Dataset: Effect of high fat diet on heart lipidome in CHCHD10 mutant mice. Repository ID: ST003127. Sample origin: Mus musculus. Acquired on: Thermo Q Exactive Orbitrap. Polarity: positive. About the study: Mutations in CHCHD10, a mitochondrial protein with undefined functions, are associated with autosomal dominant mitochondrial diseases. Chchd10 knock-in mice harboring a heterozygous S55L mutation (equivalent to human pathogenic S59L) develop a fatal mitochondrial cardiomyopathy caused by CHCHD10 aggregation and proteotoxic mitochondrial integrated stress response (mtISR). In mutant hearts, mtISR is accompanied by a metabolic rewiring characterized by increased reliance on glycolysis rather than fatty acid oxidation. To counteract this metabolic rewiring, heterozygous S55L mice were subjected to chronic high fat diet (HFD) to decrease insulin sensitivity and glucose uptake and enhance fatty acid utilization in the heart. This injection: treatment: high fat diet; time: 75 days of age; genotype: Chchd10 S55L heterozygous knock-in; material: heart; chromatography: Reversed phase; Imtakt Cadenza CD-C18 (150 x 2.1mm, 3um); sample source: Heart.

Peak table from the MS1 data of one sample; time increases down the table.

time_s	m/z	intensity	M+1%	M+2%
1203	1155.8001	3.5e6	72	33
1203	560.5398	1.4e6	45	-
1203	780.6257	1.1e6	-	-
1203	822.5395	9.8e5	69	-
1203	768.5865	7.3e5	-	-
1203	879.6958	6.6e5	52	-
1203	510.2976	4.2e5	-	-
1203	387.2893	3.4e5	-	-
1203	600.5309	3.1e5	-	-
1203	745.5911	2.9e5	-	-
1203	491.4288	2.8e5	-	-
1204	731.5769	3.2e6	21	-
1204	704.5945	1.4e6	42	-
1204	742.5365	1.1e6	46	-
1204	1025.7362	1.0e6	54	-
1204	637.5559	7.5e5	44	-
1204	732.6100	5.6e5	-	-
1204	855.6574	4.4e5	-	-
1204	818.5946	4.4e5	-	-
1204	579.5338	3.2e5	-	-
1204	573.4883	3.2e5	-	-
1204	724.5263	3.1e5	-	-
1204	807.5723	2.9e5	-	-
1204	1012.7252	2.8e5	-	-
1204	1121.9958	2.6e5	-	-
1204	614.4825	2.5e5	-	-
1205	793.6132	2.4e6	62	-
1205	874.6671	2.0e6	65	-
1205	710.5699	1.1e6	66	-
1205	890.6621	9.8e5	68	-
1205	540.5342	8.5e5	39	-
1205	670.5610	7.7e5	49	-
1205	778.5142	5.0e5	-	-
1205	757.6235	4.7e5	-	-
1205	564.5344	3.5e5	-	-
1205	528.3082	2.6e5	-	-
1206	599.5031	2.0e6	47	-
1206	1163.7510	5.1e5	-	-
1206	990.7445	4.0e5	82	-
1206	714.5876	3.3e5	-	-
1206	736.5741	2.7e5	-	-
1206	769.6230	2.7e5	-	-
1206	768.6261	2.6e5	-	-
1207	822.5993	3.4e6	58	-
1207	847.6898	1.1e6	70	20
1207	830.5196	4.5e5	-	-
1207	846.6668	3.4e5	-	-
1209	755.5774	5.3e6	-	-
1209	784.5252	3.2e6	44	18
1209	1134.7876	6.0e5	-	-
1209	876.6758	4.2e5	-	-
1209	806.5081	2.6e5	-	-
1210	848.6514	5.1e6	53	-
1210	337.2732	2.1e6	24	-
1210	746.6393	1.2e6	-	-
1210	730.6101	8.0e5	-	-
1210	932.7032	6.1e5	65	-
1210	964.7301	5.6e5	-	-
1210	1180.7766	4.6e5	68	-
1210	723.5104	3.4e5	-	-
1211	790.5338	1.4e6	61	-
1211	806.6431	4.8e5	-	-
1211	886.6270	3.0e5	-	-
1211	954.6841	3.0e5	-	-
1212	853.6780	1.8e6	54	-
1212	716.5574	1.0e6	55	-
1212	708.5057	8.1e5	-	-
1212	806.5663	6.2e5	-	-
1212	424.4142	2.8e5	-	-
1212	836.5451	2.7e5	-	-
1213	783.6334	1.7e6	47	-
1213	767.5779	1.1e6	-	-
1213	819.6426	8.9e5	-	-
1213	792.5891	6.7e5	-	-
1213	579.4383	6.2e5	-	-
1213	878.6616	5.7e5	52	-
1213	614.5539	3.4e5	-	-
1213	365.3047	3.4e5	-	-
1213	878.5995	2.9e5	-	-
1213	821.5852	2.4e5	-	-
1214	824.6123	2.7e6	58	-
1214	617.5137	2.3e6	47	11
1214	655.4695	2.0e6	50	-
1214	558.5091	1.7e6	47	-
1214	862.6295	1.6e6	49	-
1214	872.7171	1.2e6	56	-
1214	816.5527	9.1e5	49	-
1214	631.5660	5.9e5	-	-
1214	1130.7523	5.5e5	83	-
1214	860.6852	2.7e5	-	-
1216	639.4954	4.4e6	53	11
1216	738.6230	1.5e6	44	20
1216	523.4719	1.3e6	42	-
1216	563.4644	1.3e6	51	-
1216	700.5648	8.6e5	58	-
1216	835.6650	7.8e5	46	-
1216	888.6450	5.5e5	-	-
1216	853.6455	5.5e5	-	-
1216	702.6030	3.2e5	-	-
1216	648.5552	2.6e5	-	-
1217	756.6337	4.8e6	50	12
1217	681.4846	4.2e6	46	12
1217	605.4540	1.8e6	-	-
1217	750.5591	1.4e6	-	-
1217	285.2420	1.3e6	25	10
1217	1108.7715	7.9e5	53	-
1217	1164.7523	4.3e5	-	-
1217	1006.8112	3.0e5	-	-
1217	728.6001	2.8e5	-	-
1218	589.4799	5.2e6	36	10
1218	549.4873	4.6e6	36	8
1218	643.5290	4.3e6	49	11
1218	794.6425	2.4e6	-	-
1218	567.4977	6.4e5	32	-
1218	829.6796	5.8e5	62	-
1218	809.6702	5.7e5	-	-
1218	361.2731	5.7e5	-	-
1218	482.4047	2.7e5	-	-
1219	830.6046	2.7e6	56	16
1219	825.6847	2.2e6	54	18
1219	1171.7539	1.9e6	76	30
1219	669.5446	1.5e6	43	-
1219	625.5191	8.8e5	43	-
1219	808.6641	6.3e5	-	-
1219	847.6682	2.9e5	-	-
1219	833.6081	2.7e5	-	-
1219	591.5685	2.6e5	-	-
1220	691.5263	3.3e6	54	13
1220	697.3652	1.6e6	33	-
1220	757.5943	7.1e5	-	-
1220	922.2893	7.0e5	85	70
1220	606.4571	6.1e5	-	-
1220	387.2891	5.8e5	-	-
1220	895.5743	3.1e5	-	-
1220	696.5766	3.0e5	-	-
1220	651.5349	2.7e5	-	-
1221	736.5874	7.3e5	54	-
1221	782.6482	5.9e5	-	-
1221	853.5905	3.9e5	53	-
1221	474.4019	2.6e5	-	-
1223	707.5014	1.3e6	-	-
1223	916.6780	1.2e6	49	28
1223	751.5624	8.4e5	-	-
1223	769.5907	2.9e5	-	-
1224	826.5708	5.7e6	48	-
1224	850.6670	4.9e6	58	17
1224	311.2576	1.7e6	23	-
1224	854.6609	7.2e5	74	24
1224	842.5433	6.2e5	44	-
1224	530.3239	2.7e5	-	-
1225	821.6496	4.6e6	56	-
1225	798.6363	1.5e6	-	-
1225	818.5411	1.0e6	53	-
1225	848.5543	5.6e5	48	-
1225	881.7096	4.9e5	-	-
1226	770.6030	2.0e6	54	-
1226	824.5541	1.2e6	48	-
1226	742.5748	5.8e5	42	-
1227	627.5343	1.0e6	51	-
1227	796.6199	7.0e5	57	-
1227	672.5556	4.5e5	23	-
1227	1155.0235	3.1e5	-	-
1227	551.6314	3.1e5	-	-
1228	717.5423	8.1e5	-	-
1228	846.6345	4.3e5	-	-
1228	338.3414	4.2e5	-	-
1228	524.5394	3.2e5	-	-
1228	646.5239	3.2e5	-	-
1230	604.5064	5.2e6	38	11
1230	667.6703	3.4e6	43	9
1230	653.6547	2.9e6	45	11
1230	1132.0929	1.9e6	86	35
1230	890.6625	1.5e6	53	-
1230	639.6382	1.2e6	39	-
1230	876.6834	9.1e5	58	-
1230	652.5863	9.0e5	44	-
1230	625.6058	5.5e5	56	-
1230	698.5927	3.6e5	-	-
1231	593.5136	4.8e6	45	12
1231	530.5296	2.8e6	39	12
1231	264.2681	9.3e5	-	-
1231	683.4831	4.5e5	-	-
1231	282.2786	4.0e5	-	-
1231	518.5289	3.6e5	-	-
1232	700.4729	5.9e5	-	-
1232	670.5595	4.3e5	-	-
1233	822.6004	2.8e6	57	-
1233	624.6032	1.4e6	-	-
1233	263.2366	1.0e6	14	-
1233	692.6169	7.3e5	-	-
1233	550.6279	6.8e5	-	-
1234	664.5879	4.4e6	51	18
1234	972.7344	1.6e6	59	-
1234	994.7144	1.0e6	64	-
1234	532.4112	9.9e5	-	-
1234	792.5895	5.6e5	-	-
1234	715.5892	4.4e5	-	-
1234	962.7847	4.0e5	-	-
1235	826.6613	1.6e6	48	-
1235	726.4894	1.2e6	-	-
1235	391.2837	8.8e5	34	-
1235	684.5772	6.3e5	33	-
1235	1159.1108	4.4e5	-	-
1235	553.3899	4.1e5	-	-
1235	720.6480	3.9e5	-	-
1235	703.4803	3.8e5	-	-
1237	678.6022	2.3e6	47	15
1237	712.5863	2.2e6	48	42
1237	1180.0905	1.9e6	77	42
1237	744.6253	1.8e6	64	-
1237	709.4975	9.4e5	48	-
1237	619.5815	8.8e5	-	-
1237	650.6182	5.8e5	-	-
1237	740.5907	3.1e5	-	-
1237	706.6332	2.9e5	-	-
1237	341.3047	2.4e5	-	-
1238	624.2356	3.5e6	52	37
1238	798.5999	2.8e6	48	19
1238	630.5218	2.0e6	43	22
1238	618.5813	1.4e6	-	-
1238	693.6856	1.3e6	50	-
1238	679.6707	1.1e6	53	-
1238	600.5703	1.1e6	-	-
1238	719.5437	5.3e5	-	-
1238	556.5444	5.2e5	-	-
1238	662.9481	4.4e5	-	-
1238	821.5864	2.4e5	-	-
1239	665.5110	3.3e6	40	-
1239	801.6541	1.8e6	20	-
1239	968.6986	1.7e6	57	21
1239	372.3187	1.2e6	-	-
1239	682.4878	5.4e5	-	-
1239	822.6351	4.1e5	-	-
1239	482.4044	2.9e5	-	-
1239	770.6402	2.6e5	-	-
1240	946.7172	2.9e6	54	22
1240	691.5260	2.3e6	53	-
1240	644.5959	2.0e6	46	-
1240	828.5876	1.4e6	64	20
1240	645.5433	1.4e6	-	-
1240	626.5863	1.3e6	64	-
1240	666.5759	7.3e5	49	-
1240	689.5812	4.2e5	-	-
1241	854.6027	1.2e6	52	-
1241	726.5401	1.0e6	35	-
1241	707.5009	8.3e5	-	-
1241	669.5403	5.4e5	-	-
1241	818.5456	3.8e5	-	-
1241	928.7077	3.6e5	-	-
1242	892.6778	3.8e6	60	20
1242	800.6507	3.0e6	-	-
1242	828.6900	1.3e6	56	23
1242	774.6589	9.7e5	-	-
1242	832.6558	5.1e5	-	-
1242	536.1651	4.5e5	-	-
1244	920.6402	1.1e6	55	-
1244	836.1675	8.7e5	-	-
1244	903.6532	6.3e5	65	-
1244	776.5920	5.8e5	-	-
1245	775.6687	1.4e6	56	-
1245	684.5034	4.5e5	-	-
1245	1022.7493	4.0e5	-	-
1245	628.5382	3.9e5	-	-
1246	866.6613	6.1e6	55	-
1247	1191.7794	3.1e6	62	28
1247	876.6826	7.1e5	-	-
1247	872.6350	5.8e5	-	-
1248	819.6932	2.7e6	46	-
1248	642.5450	2.7e6	43	-
1248	385.2731	1.6e6	16	-
1248	802.6770	1.4e6	77	-
1248	822.6559	9.3e5	83	-
1248	770.6490	7.9e5	-	-
1248	625.5174	6.0e5	-	-
1248	633.6163	5.8e5	-	-
1248	752.5932	4.9e5	-	-
1248	918.6930	4.6e5	-	-
1249	552.6075	5.8e6	36	10
1249	626.5129	5.5e6	39	12
1249	604.5774	5.2e6	-	-
1249	588.5574	3.4e6	43	-
1249	569.5401	1.9e6	-	-
1249	706.5730	1.1e6	48	-
1249	648.5538	7.6e5	-	-
1249	647.6304	6.3e5	-	-
1249	647.5016	4.4e5	-	-
1249	1182.7917	4.4e5	-	-
1251	839.6977	3.6e6	53	16
1251	846.6199	1.6e6	53	33
1251	668.5606	1.2e6	50	-
1251	345.3266	1.1e6	-	-
1252	732.5852	4.2e6	55	13
1252	877.6395	1.1e6	-	-
1252	806.5711	4.4e5	-	-
1253	868.6770	5.0e6	61	20
1253	609.5334	1.2e6	-	-
1253	598.5409	1.2e6	43	-
1253	810.1510	1.1e6	-	-
1253	1198.0875	1.0e6	44	-
1253	823.1599	8.5e5	91	-
1253	800.6728	7.8e5	-	-
1253	762.6374	5.2e5	57	-
1253	1165.7619	5.0e5	-	-
1253	845.7204	3.9e5	-	-
1253	918.7579	3.4e5	-	-
1253	871.6180	3.4e5	-	-
1254	783.6091	4.0e6	-	-
1254	732.6255	1.2e6	50	-
1254	754.5726	9.5e5	50	-
1254	563.5021	4.3e5	-	-
1254	761.6455	4.1e5	-	-
1254	392.2873	2.7e5	-	-
1254	796.6644	2.5e5	-	-
1255	894.6273	1.7e6	51	36
1255	868.6081	4.7e5	-	-
1255	603.4954	3.7e5	-	-
1255	832.5829	3.2e5	-	-
1255	589.5362	2.4e5	-	-
1256	568.5662	3.6e6	44	8
1256	864.6450	1.3e6	48	-
1256	1187.7478	3.1e5	-	-
1256	604.5019	2.8e5	-	-
1258	590.5472	8.1e5	44	-
1258	631.4690	5.2e5	-	-
1258	826.5727	4.4e5	-	-
1258	643.5177	3.6e5	-	-
1258	921.6448	3.1e5	-	-
1258	774.5413	2.6e5	-	-
1259	615.4956	1.4e6	52	-
1259	997.3079	4.0e5	84	59
1259	733.5171	2.8e5	-	-
1260	712.5850	1.9e6	65	-
1260	717.5409	7.6e5	51	29
1260	1050.7724	4.7e5	65	-
1260	832.6200	4.3e5	-	-
1260	800.5539	4.0e5	-	-
1260	996.3096	3.8e5	-	-
1260	635.5413	3.2e5	-	-
1260	685.4350	2.6e5	-	-
1261	707.5005	5.3e6	48	-
1261	627.5351	4.9e6	43	12
1261	644.5608	3.6e6	39	-
1261	649.5162	2.9e6	43	-
1261	669.5446	1.7e6	55	-
1261	341.3047	1.7e6	23	-
1261	670.5763	1.2e6	36	-
1261	771.6363	6.4e5	51	-
1261	738.6241	3.0e5	-	-
1261	766.5354	2.4e5	-	-
1262	653.5500	1.7e6	41	-
1262	665.4899	8.4e5	50	-
1262	675.5322	8.0e5	-	-
1262	902.6994	4.5e5	62	-
1262	742.6172	3.2e5	-	-
1264	602.5476	3.6e6	32	8
1264	624.5556	3.0e6	47	12
1264	683.5007	2.5e6	35	12
1264	645.5440	1.5e6	51	-
1264	800.6168	1.3e6	-	-
1264	756.6333	7.5e5	42	-
1264	664.6213	5.9e5	46	-
1264	850.6317	5.8e5	-	-
1264	671.5008	3.5e5	-	-
1264	589.5166	3.5e5	-	-
1264	728.6189	3.4e5	-	-
1264	822.6418	3.3e5	-	-
1264	311.2367	3.2e5	-	-
1264	681.6861	3.0e5	-	-
1264	327.2890	2.9e5	-	-
1264	793.6134	2.6e5	-	-
1265	806.6048	5.1e6	48	-
1265	709.5167	3.0e6	48	16
1265	796.5824	2.2e6	51	-
1265	758.6044	2.1e6	38	-
1265	650.5713	1.9e6	48	14
1265	671.5580	1.6e6	43	-
1265	629.5113	1.6e6	46	9
1265	828.6485	1.4e6	72	-
1265	828.5877	1.3e6	50	-
1265	818.5646	6.0e5	45	-
1265	389.3046	5.1e5	35	-
1265	782.6489	5.0e5	60	-
1265	909.7076	5.0e5	69	-
1265	717.6209	4.0e5	-	-
1265	758.6415	4.0e5	-	-
1266	770.5664	1.7e6	42	-
1266	612.5917	1.4e6	37	44
1266	655.5268	1.1e6	42	-
1266	632.5975	7.1e5	-	-
1266	654.5788	5.2e5	50	-
1266	745.6212	5.1e5	-	-
1266	645.4857	4.8e5	49	-
1266	716.6198	4.6e5	-	-
1266	822.5982	4.0e5	35	-
1266	793.5554	3.8e5	-	-
1266	850.5688	2.9e5	-	-
1267	588.5513	2.0e6	-	-
1267	609.6043	1.3e6	26	-
1267	824.6159	1.2e6	-	-
1267	610.6264	1.2e6	54	-
